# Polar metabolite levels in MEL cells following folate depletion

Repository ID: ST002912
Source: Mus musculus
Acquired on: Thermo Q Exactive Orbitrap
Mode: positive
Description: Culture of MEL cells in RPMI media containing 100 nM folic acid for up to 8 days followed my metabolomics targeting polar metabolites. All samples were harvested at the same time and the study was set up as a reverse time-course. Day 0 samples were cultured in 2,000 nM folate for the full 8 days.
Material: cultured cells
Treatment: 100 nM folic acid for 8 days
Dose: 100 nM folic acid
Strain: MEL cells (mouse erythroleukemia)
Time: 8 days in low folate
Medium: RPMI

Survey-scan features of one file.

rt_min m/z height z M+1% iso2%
0.16 172.152 5.7e4 - - -
0.21 196.144 6.2e4 - - -
0.21 155.107 6.1e4 - - -
0.24 570.457 6.5e4 - - -
0.24 173.201 6.5e4 - - -
0.26 139.087 6.0e4 - - -
0.31 74.099 6.3e4 - - -
0.31 101.071 5.9e4 - - -
0.46 238.180 5.5e4 - - -
0.49 74.098 6.9e4 - - -
0.49 113.071 6.5e4 - - -
0.49 160.181 5.7e4 - - -
0.49 169.002 5.6e4 - - -
0.51 142.086 6.9e4 - - -
0.51 198.160 6.6e4 - - -
0.51 151.012 6.5e4 - - -
0.56 216.124 5.6e4 - - -
0.61 203.183 5.8e4 - - -
0.63 824.768 6.1e4 - - -
0.68 211.200 5.4e4 - - -
0.73 101.071 7.1e4 - - -
0.86 570.457 6.6e4 - - -
0.91 126.066 6.5e4 - - -
0.93 161.165 5.6e4 - - -
0.98 184.133 6.6e4 - - -
0.98 142.086 5.5e4 - - -
1.08 143.081 5.6e4 - - -
1.13 203.183 6.1e4 - - -
1.33 257.153 7.8e4 - - -
1.33 614.482 5.6e4 - - -
1.35 238.180 5.7e4 - - -
1.40 204.087 6.2e4 - - -
1.43 251.981 8.5e4 - - -
1.43 155.107 6.6e4 - - -
1.45 159.157 6.3e4 - - -
1.48 148.025 7.1e4 - - -
1.48 101.071 5.7e4 - - -
1.48 159.168 5.6e4 - - -
1.48 126.066 5.6e4 - - -
1.50 238.199 6.1e4 - - -
1.50 180.102 5.9e4 - - -
1.52 211.180 8.3e4 - - -
1.55 445.331 8.4e4 1 7 -
1.55 310.310 6.5e4 - - -
1.57 387.289 6.7e5 1 29 -
1.57 866.588 5.8e5 - - -
1.57 237.196 3.5e5 - - -
1.57 363.289 1.6e5 - - -
1.57 311.258 1.5e5 - - -
1.57 337.273 1.3e5 - - -
1.57 313.273 1.1e5 - - -
1.57 269.211 8.9e4 - - -
1.58 445.367 6.2e4 - - -
1.60 869.371 7.5e5 1 59 -
1.60 762.529 6.8e5 - - -
1.60 928.589 6.5e5 1 52 -
1.60 878.569 5.4e5 1 66 -
1.60 629.548 4.2e5 - - -
1.60 900.558 3.0e5 - - -
1.60 369.351 1.4e5 - - -
1.60 444.331 1.2e5 - - -
1.60 549.487 1.1e5 - - -
1.60 356.279 1.1e5 - - -
1.60 262.165 1.0e5 - - -
1.62 801.618 7.7e5 - - -
1.62 704.554 7.6e5 - - -
1.62 882.597 7.2e5 - - -
1.62 852.552 7.2e5 1 62 -
1.62 828.552 6.8e5 - - -
1.62 663.453 6.4e5 1 46 -
1.62 829.557 6.0e5 - - -
1.62 84.731 5.6e5 - - -
1.62 611.183 4.9e5 - - -
1.62 85.170 4.8e5 - - -
1.62 680.479 4.5e5 - - -
1.62 753.523 4.5e5 - - -
1.62 734.497 4.5e5 - - -
1.62 537.166 4.4e5 - - -
1.62 464.373 4.4e5 1 36 -
1.62 790.572 4.4e5 - - -
1.62 818.568 4.4e5 - - -
1.62 81.169 3.9e5 - - -
1.62 92.732 3.4e5 - - -
1.62 653.549 2.4e5 - - -
1.62 90.177 2.3e5 - - -
1.62 371.101 2.2e5 - - -
1.62 539.522 1.7e5 - - -
1.64 754.571 7.2e5 - - -
1.64 84.283 7.2e5 - - -
1.64 536.165 7.0e5 - - -
1.64 89.618 7.0e5 - - -
1.64 764.557 6.4e5 1 38 -
1.64 610.183 6.1e5 - - -
1.64 822.599 6.1e5 - - -
1.64 87.287 5.8e5 - - -
1.64 684.201 5.1e5 - - -
1.64 88.288 4.9e5 - - -
1.64 691.544 4.9e5 - - -
1.64 78.279 4.8e5 - - -
1.64 87.063 4.8e5 - - -
